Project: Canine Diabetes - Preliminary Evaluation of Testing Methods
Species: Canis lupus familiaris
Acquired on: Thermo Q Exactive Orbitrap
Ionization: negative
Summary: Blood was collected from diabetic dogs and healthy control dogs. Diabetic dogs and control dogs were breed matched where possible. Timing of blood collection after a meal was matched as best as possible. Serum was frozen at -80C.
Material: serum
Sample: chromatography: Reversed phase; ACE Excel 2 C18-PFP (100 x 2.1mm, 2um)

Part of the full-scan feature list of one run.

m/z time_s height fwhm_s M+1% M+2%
146.060 1021 1.9e5 3 - -
162.055 1021 1.8e5 2 - -
198.078 1021 1.8e5 3 - -
185.072 1021 1.4e5 3 - -
84.022 1021 1.3e5 4 - -
210.066 1021 1.1e5 3 - -
238.084 1021 7.6e4 1 - -
183.043 1021 3.5e5 4 - -
94.041 1021 2.5e5 5 - -
98.024 1021 7.3e4 8 - -
88.006 1022 2.5e5 1 - -
121.016 1022 2.0e5 4 - -
223.074 1022 1.1e5 4 - -
164.047 1022 1.3e5 4 - -
98.012 1022 1.1e5 7 - -
171.067 1022 3.2e5 5 - -
187.062 1022 1.4e5 4 - -
180.020 1022 8.2e4 3 - -
169.040 1022 4.9e5 5 - -
79.017 1022 4.0e5 6 - -
171.031 1022 3.8e5 3 - -
194.047 1022 3.7e5 3 - -
121.041 1022 3.2e5 5 - -
94.004 1022 3.2e5 5 - -
80.025 1022 2.8e5 5 - -
157.016 1022 2.6e5 3 - -
160.052 1022 2.5e5 4 - -
183.031 1022 2.3e5 4 - -
183.067 1022 2.3e5 3 - -
84.009 1022 2.2e5 10 - -
208.063 1022 2.0e5 4 - -
167.025 1022 1.9e5 3 - -
171.044 1022 1.9e5 4 - -
169.028 1022 1.8e5 3 - -
137.036 1022 1.6e5 5 - -
198.042 1022 1.5e5 3 - -
181.028 1022 1.4e5 4 - -
184.027 1022 1.4e5 3 - -
193.027 1022 1.4e5 3 - -
148.015 1022 1.3e5 5 - -
181.040 1022 1.2e5 4 - -
204.032 1022 1.1e5 4 - -
205.052 1022 1.0e5 4 - -
148.028 1022 9.8e4 5 - -
210.078 1022 9.1e4 4 - -
171.020 1022 9.0e4 4 - -
218.047 1022 8.6e4 3 - -
160.015 1022 8.2e4 2 - -
212.058 1022 8.1e4 4 - -
211.062 1022 8.0e4 2 - -
175.026 1022 7.9e4 4 - -
196.027 1022 7.3e4 2 - -
194.060 1022 6.9e4 3 - -
132.032 1023 6.1e5 5 - -
180.032 1023 6.1e5 3 - -
129.021 1023 5.2e5 5 - -
145.040 1023 5.2e5 5 - -
145.028 1023 5.2e5 4 - -
145.016 1023 4.9e5 4 - -
179.036 1023 4.8e5 4 - -
133.028 1023 4.1e5 5 - -
109.004 1023 4.0e5 5 - -
173.047 1023 3.8e5 4 - -
126.010 1023 3.7e5 4 - -
166.041 1023 3.5e5 4 - -
157.029 1023 3.3e5 3 - -
93.020 1023 3.2e5 5 - -
170.036 1023 3.2e5 4 - -
192.032 1023 3.1e5 3 - -
152.025 1023 2.9e5 4 - -
156.021 1023 2.9e5 4 - -
104.001 1023 2.7e5 4 - -
152.013 1023 2.7e5 4 - -
185.047 1023 2.3e5 3 - -
135.020 1023 2.3e5 4 - -
206.047 1023 2.2e5 3 - -
169.016 1023 2.2e5 3 - -
168.056 1023 2.1e5 4 - -
193.040 1023 2.1e5 4 - -
172.039 1023 1.8e5 4 - -
96.009 1023 1.8e5 3 - -
207.043 1023 1.7e5 3 - -
190.016 1023 1.7e5 3 - -
197.047 1023 1.4e5 4 - -
162.031 1023 1.3e5 3 - -
170.060 1023 1.3e5 5 - -
194.035 1023 1.2e5 3 - -
220.063 1023 1.2e5 3 - -
221.058 1023 1.2e5 4 - -
195.032 1023 1.2e5 3 - -
233.058 1023 1.1e5 2 - -
192.045 1023 1.0e5 3 - -
180.057 1023 9.5e4 3 - -
149.036 1023 9.4e4 5 - -
219.043 1023 9.3e4 2 - -
107.996 1023 8.9e4 5 - -
210.042 1023 8.7e4 3 - -
94.029 1023 8.1e4 5 - -
178.016 1023 7.3e4 4 - -
136.028 1023 7.1e4 8 - -
216.031 1023 7.0e4 3 - -
205.040 1023 7.0e4 3 - -
181.052 1023 5.7e5 4 - -
143.049 1023 4.7e5 4 - -
117.010 1023 4.6e5 4 - -
196.063 1023 4.0e5 4 - -
117.046 1023 3.8e5 4 - -
156.057 1023 3.7e5 4 - -
153.021 1023 3.3e5 3 - -
133.041 1023 3.0e5 3 - -
164.025 1023 2.7e5 4 - -
125.036 1023 2.4e5 6 - -
120.032 1023 2.4e5 5 - -
193.052 1023 2.3e5 3 - -
195.043 1023 1.8e5 4 - -
159.043 1023 1.8e5 5 - -
105.021 1023 1.8e5 5 - -
172.052 1023 1.7e5 4 - -
179.024 1023 1.6e5 3 - -
182.036 1023 1.6e5 3 - -
195.056 1023 1.4e5 4 - -
195.068 1023 1.4e5 2 - -
170.024 1023 1.3e5 3 - -
182.060 1023 1.2e5 4 - -
156.008 1023 1.1e5 4 - -
174.031 1023 1.1e5 3 - -
161.035 1023 1.0e5 4 - -
158.011 1023 9.2e4 4 - -
199.063 1023 8.2e4 3 - -
170.011 1023 7.9e4 3 - -
196.039 1023 7.9e4 4 - -
208.051 1023 7.8e4 3 - -
185.035 1023 7.4e4 4 - -
109.016 1023 7.1e4 3 - -
172.015 1023 7.0e4 3 - -
163.039 1023 7.0e4 4 - -
207.067 1023 6.9e4 3 - -
108.009 1023 6.9e4 5 - -
131.026 1023 4.4e5 3 - -
140.013 1023 4.1e5 4 - -
156.045 1023 3.8e5 5 - -
91.013 1023 3.8e5 5 - -
168.021 1023 2.1e5 3 - -
191.036 1023 1.9e5 4 - -
178.029 1023 1.8e5 4 - -
209.047 1023 8.1e4 3 - -
219.055 1023 6.9e4 2 - -
85.004 1023 4.7e5 7 - -
189.021 1023 8.6e4 4 - -
138.010 1023 4.7e5 4 - -
153.033 1023 3.6e5 4 - -
180.044 1023 1.8e5 4 - -
77.014 1023 1.3e5 5 - -
105.029 1023 9.6e4 5 - -
178.041 1023 9.3e4 4 - -
76.006 1023 8.6e4 5 - -
107.941 1023 7.0e4 3 - -
123.020 1024 4.1e5 8 - -
92.014 1024 1.6e5 3 - -
151.018 1024 1.3e5 4 - -
171.934 1024 1.3e5 3 - -
222.079 1024 7.1e4 3 - -
166.029 1024 1.4e5 4 - -
109.942 1024 8.1e4 4 - -
121.004 1024 5.7e5 5 6 -
104.013 1024 5.1e5 5 5 -
147.020 1024 2.1e5 4 - -
152.939 1024 2.0e5 4 - -
137.015 1024 1.5e5 4 - -
148.945 1024 9.7e4 3 - -
207.055 1024 8.8e4 4 - -
110.012 1024 6.8e4 6 - -
102.022 1024 5.7e5 4 - -
126.022 1024 3.0e5 4 - -
89.998 1024 2.7e5 4 - -
104.038 1024 2.4e5 4 - -
139.030 1024 2.2e5 4 - -
108.949 1024 1.7e5 4 - -
141.046 1024 1.4e5 4 - -
101.014 1024 1.3e5 4 - -
130.005 1024 1.0e5 4 - -
124.944 1024 9.4e4 3 - -
112.015 1024 8.6e4 7 - -
111.020 1025 4.0e5 6 4 -
112.007 1025 2.5e5 4 - -
133.945 1025 1.1e5 4 - -
97.004 1025 4.2e5 8 - -
82.029 1025 1.0e5 9 - -
78.022 1025 3.7e5 5 - -
87.020 1025 1.5e5 5 - -
80.974 1026 2.8e5 8 - -
82.971 1026 1.3e5 4 - -
80.916 1026 1.1e5 8 - -
126.905 1028 6.9e4 18 - -
83.996 1032 1.1e5 9 - -
83.996 1040 8.9e4 8 - -
